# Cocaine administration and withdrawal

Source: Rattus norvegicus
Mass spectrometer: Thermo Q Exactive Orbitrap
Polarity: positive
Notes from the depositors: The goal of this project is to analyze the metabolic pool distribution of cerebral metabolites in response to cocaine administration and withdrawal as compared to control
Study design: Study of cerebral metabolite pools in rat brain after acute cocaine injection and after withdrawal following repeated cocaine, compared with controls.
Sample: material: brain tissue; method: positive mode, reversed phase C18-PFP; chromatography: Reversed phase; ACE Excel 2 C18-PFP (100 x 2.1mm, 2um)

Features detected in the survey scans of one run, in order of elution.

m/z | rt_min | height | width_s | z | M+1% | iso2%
308.3 | 0.52 | 4.9e4 | 4 | - | - | -
184.0 | 0.52 | 4.7e4 | 3 | - | - | -
249.9 | 0.52 | 4.0e4 | 4 | - | - | -
304.0 | 0.53 | 7.3e4 | 4 | - | - | -
263.9 | 0.53 | 2.7e4 | 4 | - | - | -
282.9 | 0.53 | 2.6e4 | 4 | - | - | -
164.2 | 0.54 | 1.0e5 | 4 | - | - | -
145.0 | 0.54 | 1.0e5 | 3 | - | - | -
161.1 | 0.54 | 5.2e4 | 5 | - | - | -
416.8 | 0.54 | 3.9e4 | 1 | - | - | -
303.1 | 0.54 | 3.6e4 | 4 | - | - | -
324.1 | 0.54 | 3.1e4 | 5 | - | - | -
699.8 | 0.54 | 3.1e4 | 3 | - | - | -
334.7 | 0.54 | 3.0e4 | 3 | - | - | -
729.5 | 0.54 | 2.9e4 | 4 | - | - | -
432.4 | 0.54 | 2.8e4 | 4 | - | - | -
400.6 | 0.54 | 8.4e4 | 2 | - | - | -
247.9 | 0.54 | 6.5e4 | 3 | - | - | -
305.7 | 0.54 | 5.7e4 | 4 | - | - | -
332.6 | 0.54 | 4.5e4 | 4 | - | - | -
422.8 | 0.54 | 3.8e4 | 2 | - | - | -
586.6 | 0.54 | 3.6e4 | 3 | - | - | -
501.3 | 0.54 | 3.6e4 | 3 | - | - | -
485.2 | 0.54 | 3.6e4 | 2 | - | - | -
470.8 | 0.54 | 3.1e4 | 3 | - | - | -
551.2 | 0.54 | 3.1e4 | 3 | - | - | -
380.3 | 0.54 | 2.9e4 | 3 | - | - | -
451.1 | 0.54 | 2.8e4 | 3 | - | - | -
590.1 | 0.54 | 2.7e4 | 3 | - | - | -
388.7 | 0.54 | 2.7e4 | 3 | - | - | -
434.5 | 0.54 | 2.6e4 | 3 | - | - | -
429.0 | 0.54 | 2.6e4 | 2 | - | - | -
304.7 | 0.55 | 8.9e4 | 4 | - | - | -
402.6 | 0.55 | 8.5e4 | 3 | - | - | -
514.8 | 0.55 | 7.2e4 | 3 | - | - | -
251.1 | 0.55 | 6.9e4 | 5 | - | - | -
262.8 | 0.55 | 5.7e4 | 3 | - | - | -
416.3 | 0.55 | 5.4e4 | 3 | - | - | -
544.1 | 0.55 | 4.5e4 | 3 | - | - | -
415.4 | 0.55 | 4.4e4 | 3 | - | - | -
